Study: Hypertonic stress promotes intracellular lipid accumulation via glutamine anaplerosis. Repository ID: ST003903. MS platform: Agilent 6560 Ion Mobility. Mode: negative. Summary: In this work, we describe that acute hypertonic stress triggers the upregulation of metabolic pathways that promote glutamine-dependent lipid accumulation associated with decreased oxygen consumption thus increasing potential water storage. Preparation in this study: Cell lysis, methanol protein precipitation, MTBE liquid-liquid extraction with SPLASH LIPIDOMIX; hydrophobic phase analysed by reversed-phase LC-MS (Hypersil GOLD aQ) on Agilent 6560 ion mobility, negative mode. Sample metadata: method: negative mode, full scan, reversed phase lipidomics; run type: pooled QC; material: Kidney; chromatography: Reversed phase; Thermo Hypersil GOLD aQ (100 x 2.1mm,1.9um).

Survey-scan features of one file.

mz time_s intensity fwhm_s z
1484.148 749 3.0e4 7 -
746.513 750 3.1e6 7 -
744.562 750 2.2e5 8 1
1494.032 750 2.9e4 6 1
715.511 751 3.1e5 18 1
1478.057 751 1.1e5 7 -
1504.073 751 1.1e5 9 1
814.501 751 2.9e4 8 -
1619.104 752 5.1e4 19 -
1446.053 752 4.2e4 15 1
824.579 752 2.7e4 11 -
861.550 753 1.6e6 12 1
772.529 753 8.1e5 9 -
1593.095 753 5.7e4 11 1
747.519 754 2.6e6 11 -
568.495 754 2.1e5 7 1
1534.104 754 1.9e5 12 1
1530.088 754 3.4e4 10 1
1620.117 755 4.6e4 15 -
802.560 756 4.9e6 19 1
1560.119 756 1.0e5 12 1
1506.090 757 9.5e4 12 1
870.547 757 5.9e4 22 -
784.543 757 5.1e4 10 1
1595.136 757 4.3e4 7 1
1481.077 757 3.8e4 9 -
814.562 757 3.8e4 12 -
1568.118 757 2.9e4 14 1
836.581 758 8.8e5 15 1
1586.131 758 3.5e4 14 1
677.551 758 3.4e4 8 1
714.508 760 6.7e5 18 -
862.591 760 4.7e5 8 1
1532.101 760 4.8e4 13 1
773.535 761 9.6e5 13 1
696.497 761 3.4e5 8 1
840.577 761 3.6e4 16 1
873.550 763 2.4e5 8 1
828.576 764 1.2e6 15 1
897.579 764 2.9e4 9 1
896.564 764 2.7e4 13 -
760.527 764 7.9e5 30 -
761.518 764 3.7e5 14 1
845.551 765 7.5e4 20 1
810.564 766 8.8e5 6 1
787.548 766 1.4e5 7 -
911.564 766 4.8e4 8 -
764.541 768 1.2e5 8 1
866.596 768 4.6e4 13 1
1581.172 768 3.7e4 18 -
1563.163 768 3.4e4 6 1
1514.116 769 4.2e4 12 1
1529.144 769 3.6e4 16 -
722.513 770 6.4e6 8 1
748.529 770 2.6e6 12 1
1475.116 770 4.1e5 7 1
1446.031 770 1.2e5 7 1
1472.047 770 1.0e5 8 1
1555.163 770 5.4e4 11 1
752.528 770 4.9e4 13 -
797.605 771 9.2e6 10 1
796.598 771 4.7e5 10 -
1550.207 771 3.0e5 8 1
1501.132 771 1.7e5 9 1
737.582 771 6.9e4 10 1
1498.064 771 3.4e4 11 1
1549.198 771 3.3e4 8 -
775.547 772 3.0e5 22 -
734.533 772 1.3e5 10 1
865.592 772 8.3e4 10 -
1582.176 772 3.5e4 17 -
1513.123 772 3.3e4 14 -
1462.152 772 2.9e4 7 1
709.551 773 3.7e5 8 1
1640.165 773 3.4e4 9 1
1543.147 774 4.0e4 11 -
790.556 775 5.8e5 13 1
801.565 775 3.3e5 16 -
1614.148 775 5.3e4 8 1
702.508 775 5.2e4 8 1
1504.143 775 4.1e4 17 -
849.553 775 3.4e4 9 1
1425.095 775 3.0e4 7 1
861.550 776 1.8e6 8 1
878.591 776 2.4e5 9 1
871.570 776 1.5e5 9 1
663.572 776 6.0e4 7 1
904.606 776 3.3e4 10 1
672.497 777 6.2e5 9 1
786.531 777 2.6e5 27 -
1544.145 777 4.1e4 14 1
1591.197 777 3.4e4 9 1
1516.109 777 3.2e4 15 1
750.544 778 1.2e6 11 1
816.576 778 3.2e5 13 1
1565.182 778 4.1e4 8 1
812.581 779 2.0e6 8 1
724.528 779 1.2e6 8 1
728.524 779 7.4e4 19 1
1518.121 779 5.2e4 8 1
1606.170 779 2.9e4 7 1
838.597 780 1.6e6 10 1
864.611 780 3.0e5 9 1
787.541 780 1.3e5 24 -
821.552 780 9.4e4 12 1
795.531 780 6.9e4 7 1
591.572 780 6.6e4 25 1
1492.105 780 3.5e4 8 1
648.497 781 3.5e4 7 1
906.587 781 2.6e4 11 1
1531.146 782 2.9e4 9 1
582.511 783 2.9e6 7 1
736.550 783 9.5e5 10 1
761.542 783 3.6e5 16 -
913.580 783 2.4e5 10 1
536.505 783 2.0e5 7 1
847.570 783 1.1e5 12 1
674.512 784 2.5e5 9 1
786.559 784 2.0e5 15 -
599.500 784 5.3e4 8 1
165.019 784 3.6e4 15 -
572.481 784 3.6e4 8 1
827.582 785 4.9e4 21 -
1579.114 785 2.7e4 8 1
1546.138 785 2.6e4 21 1
740.524 786 4.0e5 9 1
608.526 786 3.6e4 10 1
887.566 787 5.6e6 7 1
698.513 787 3.8e5 18 1
700.527 787 1.7e5 14 -
710.513 787 9.7e4 7 1
1605.129 787 8.8e4 8 1
955.552 787 6.8e4 8 1
832.573 790 2.6e4 7 1
581.526 791 6.4e4 13 -
621.582 791 6.0e4 14 1
666.509 791 3.2e4 24 1
862.590 791 3.1e4 15 -
701.528 792 8.4e4 15 1
1410.845 792 6.8e4 7 1
880.607 793 3.6e5 7 1
875.566 793 1.0e5 8 1
1480.127 793 6.0e4 13 1
1436.860 793 2.9e4 8 1
762.565 794 3.5e6 15 1
854.592 794 1.3e6 7 1
788.581 794 1.1e6 10 1
792.555 794 2.7e5 7 1
842.592 794 5.6e4 17 1
1572.153 794 4.7e4 7 1
800.576 794 4.1e4 8 -
826.594 794 3.8e4 10 -
1506.140 794 3.8e4 10 1
766.539 795 4.3e6 7 1
733.547 795 1.9e5 6 1
1484.103 795 1.2e5 6 1
1534.095 795 5.8e4 6 1
834.527 795 5.5e4 7 -
1510.118 795 5.5e4 7 1
1576.138 795 4.1e4 6 1
1598.164 795 2.9e4 9 1
759.562 796 7.2e4 10 -
837.551 796 5.5e4 6 -
1614.165 796 5.4e4 6 1
1500.099 796 4.0e4 6 1
1496.122 796 3.8e4 6 1
778.561 797 1.4e6 8 1
1526.115 797 2.9e5 6 1
1522.140 797 1.8e5 6 1
1548.154 797 9.6e4 8 1
1552.130 797 5.6e4 8 1
1538.135 798 1.7e5 8 1
872.563 798 9.5e4 14 -
873.577 798 5.6e4 23 -
901.580 798 5.2e4 9 1
804.577 800 1.4e7 12 1
863.566 800 1.1e6 10 1
1564.152 800 9.0e5 9 1
1623.140 800 7.1e4 9 1
1476.099 801 2.6e5 7 1
716.524 802 2.4e6 8 1
774.544 802 4.4e5 8 -
584.526 802 6.2e4 7 1
654.531 802 2.7e4 9 1
1590.167 803 5.2e5 9 1
1535.131 803 5.2e4 8 -
1502.115 804 2.5e5 7 1
686.513 804 4.8e4 7 1
1460.082 804 3.0e4 10 1
830.592 805 6.4e6 10 1
742.539 805 1.9e6 8 1
775.550 805 5.5e5 9 -
1616.182 805 1.5e5 7 1
1529.132 805 1.0e5 8 1
1649.155 805 4.4e4 10 1
1561.154 805 3.0e4 8 -
775.592 806 3.4e5 8 -
898.578 806 5.9e4 24 1
664.513 806 5.4e4 11 1
1327.077 807 7.7e4 8 -
1536.138 807 6.3e4 10 1
801.607 808 6.4e4 8 1
1326.071 808 2.6e4 9 -
1382.118 809 6.0e5 9 1
1356.102 809 4.8e5 9 1
1294.066 809 4.1e5 8 1
1318.066 809 2.9e4 10 1
1302.071 810 3.8e5 8 1
1268.050 810 2.5e5 8 1
1328.086 810 1.6e5 9 1
597.532 811 2.3e7 11 1
550.521 811 3.9e6 10 1
1148.052 811 9.9e4 7 1
1314.089 811 2.9e4 10 1
596.532 812 2.5e7 15 -
248.973 812 1.7e5 7 1
613.516 812 1.7e5 15 1
1366.120 812 3.7e4 10 1
1320.079 812 3.0e4 17 -
1276.055 813 3.9e5 6 1
586.497 813 1.9e5 14 1
1408.131 813 4.3e4 9 1
724.529 814 8.5e5 8 1
165.019 814 6.6e4 30 1
801.575 815 1.6e5 8 1
1305.085 815 8.6e4 11 1
1340.083 815 5.0e4 11 1
812.575 816 1.7e5 9 1
792.564 816 9.1e4 12 1
873.582 816 5.9e4 10 1
889.581 817 9.4e5 9 1
864.608 817 1.6e5 14 1
827.592 817 3.2e4 11 -
1574.144 818 4.3e4 13 1
1548.132 818 3.5e4 13 1
746.539 818 2.9e4 34 -
810.527 819 6.0e4 21 -
880.606 819 3.9e4 9 1
788.546 820 2.1e6 17 1
776.566 820 6.4e5 11 1
747.559 821 3.7e4 9 -
712.528 821 2.6e4 10 1
750.545 822 2.7e6 7 1
915.596 822 1.2e5 8 1
803.588 822 4.9e4 24 -
1540.100 822 4.5e4 7 1
1562.152 822 3.2e4 15 1
768.555 823 5.9e5 11 1
818.532 823 4.9e4 7 1
529.463 823 3.3e4 6 1
1546.146 823 2.7e4 9 1
840.612 825 7.9e5 11 1
838.596 825 1.9e5 20 1
738.544 825 1.5e5 8 1
801.604 825 3.5e4 8 -
811.531 825 2.9e4 23 -
856.607 826 8.1e5 16 1
814.596 827 7.4e5 19 1
730.539 827 2.8e5 8 1
779.576 827 1.4e5 17 1
674.512 828 3.6e4 8 1
1452.078 828 2.8e4 8 1
1252.054 829 8.1e4 7 1
1490.079 829 6.9e4 8 1
1512.134 829 5.8e4 13 1
707.655 829 3.8e4 18 1
1460.104 829 3.7e4 9 1
700.529 830 7.0e6 8 1
1402.062 830 2.0e5 6 1
1486.119 830 6.4e4 9 1
1454.092 830 5.9e4 7 1
1496.129 830 5.7e4 11 1
849.584 830 5.2e4 11 1
756.555 830 5.0e4 14 1
1539.149 830 2.8e4 25 -
1480.108 830 2.6e4 9 1
794.570 831 4.5e5 7 1
1428.078 831 1.1e5 7 1
1475.122 831 3.2e4 7 1
726.544 832 2.0e6 10 1
818.592 832 5.4e5 10 1
1522.142 832 3.0e4 20 1
844.607 833 2.0e5 12 1
1444.107 833 7.1e4 7 1
1470.118 833 6.1e4 12 1
740.558 833 5.9e4 9 1
1418.092 833 3.0e4 7 1
875.600 834 4.7e4 14 1
766.568 834 3.3e4 7 1
762.566 835 9.3e5 10 1
866.627 835 2.6e5 10 1
676.529 835 7.2e4 8 1
1532.144 835 3.4e4 9 1
1431.094 835 2.9e4 11 1
788.575 836 2.4e6 10 1
768.555 836 1.3e6 7 1
610.542 836 3.8e5 7 1
1446.122 836 5.7e4 14 1
836.542 836 2.8e4 8 1
702.543 837 1.6e6 9 1
882.622 837 1.9e5 15 1
633.619 837 1.0e5 12 1
703.658 837 5.0e4 9 1
728.559 838 9.1e5 10 1
1464.893 838 2.5e5 8 1
636.557 838 7.7e4 7 1
777.565 838 6.4e4 7 -
1438.877 839 2.6e5 7 1
828.611 839 8.5e4 9 1
860.599 839 3.7e4 13 1
1514.144 839 3.6e4 17 1
862.607 840 4.6e4 7 1
888.623 841 9.2e4 11 1
1535.167 841 6.6e4 10 -
1448.137 841 5.8e4 9 1
1560.181 841 3.5e4 26 1
1602.198 841 3.4e4 9 1
239.059 841 2.7e4 7 -
527.447 842 8.9e4 6 1
731.576 842 3.7e4 12 1
1472.134 843 5.7e4 18 1
1484.158 843 3.3e4 8 1
790.597 844 8.6e6 12 1
764.581 844 2.4e6 10 1
1536.192 844 3.2e5 9 1
1510.176 844 1.9e5 8 1
858.590 844 1.3e5 7 1
832.580 844 4.1e4 6 1
761.579 845 9.5e5 7 -
1507.172 845 6.1e4 6 1
1562.206 846 9.3e4 11 1
891.597 846 8.2e4 12 1
782.571 846 7.3e4 9 1
816.613 847 1.2e6 17 1
787.594 847 3.2e5 8 -
663.629 847 7.3e4 10 1
752.560 848 8.4e5 9 1
1498.146 848 6.8e4 11 1
609.558 849 1.2e5 9 1
1464.135 849 8.1e4 7 1
1524.159 849 2.8e4 26 1
1490.141 850 5.2e5 6 1
812.542 850 1.4e5 7 1
744.556 851 9.5e6 7 1
1516.164 851 1.2e5 8 1
917.612 852 5.0e4 10 1
870.623 852 2.8e4 10 -
1532.162 854 2.8e5 7 1
714.544 854 7.0e4 9 1
800.625 854 5.4e4 8 1
1558.175 854 5.0e4 14 1
1552.187 854 4.4e4 10 1
852.656 854 3.9e4 7 1
778.576 855 3.0e5 16 1
1578.203 855 1.7e5 9 1
1604.218 855 9.0e4 11 1
826.641 855 3.3e4 8 1
806.592 856 3.0e5 12 1
755.578 856 1.3e5 16 1
1566.184 856 2.9e4 10 1
832.608 857 1.2e7 13 1
772.582 857 9.2e4 17 1
1542.178 857 3.8e4 13 1
1594.204 857 3.6e4 11 1
1620.215 858 5.3e5 10 1
1646.229 858 1.0e5 13 1
1576.159 858 2.8e4 17 1
900.594 859 1.7e5 17 1
849.597 859 3.5e4 18 1
624.558 860 4.2e5 7 1
740.560 860 4.4e4 16 1
1540.167 860 3.1e4 14 1
716.558 861 3.5e4 10 1
1591.234 862 6.1e4 9 1
677.644 862 3.2e4 13 1
803.629 863 8.1e5 11 1
770.570 863 3.7e5 20 1
780.590 863 1.8e5 15 1
1617.249 863 4.2e4 12 1
1643.265 863 3.6e4 11 1
761.702 863 2.6e4 39 1
858.623 864 1.2e6 25 1
855.660 865 5.2e5 13 1
829.644 866 5.5e5 14 1
742.573 866 3.7e4 15 1
871.619 866 2.6e4 14 1
926.609 868 3.4e4 25 -
796.586 869 3.0e5 8 1
733.705 869 3.6e4 13 1
842.628 870 4.2e5 14 1
884.638 870 1.6e5 25 1
814.565 870 3.4e4 33 -
1193.788 873 1.0e5 8 1
1219.803 873 9.6e4 8 1
758.571 873 7.8e4 9 1
1147.782 873 3.3e4 8 1
1173.797 873 2.9e4 8 1
702.543 876 3.1e4 9 1
1516.166 876 3.0e4 9 1
728.560 877 2.0e6 9 1
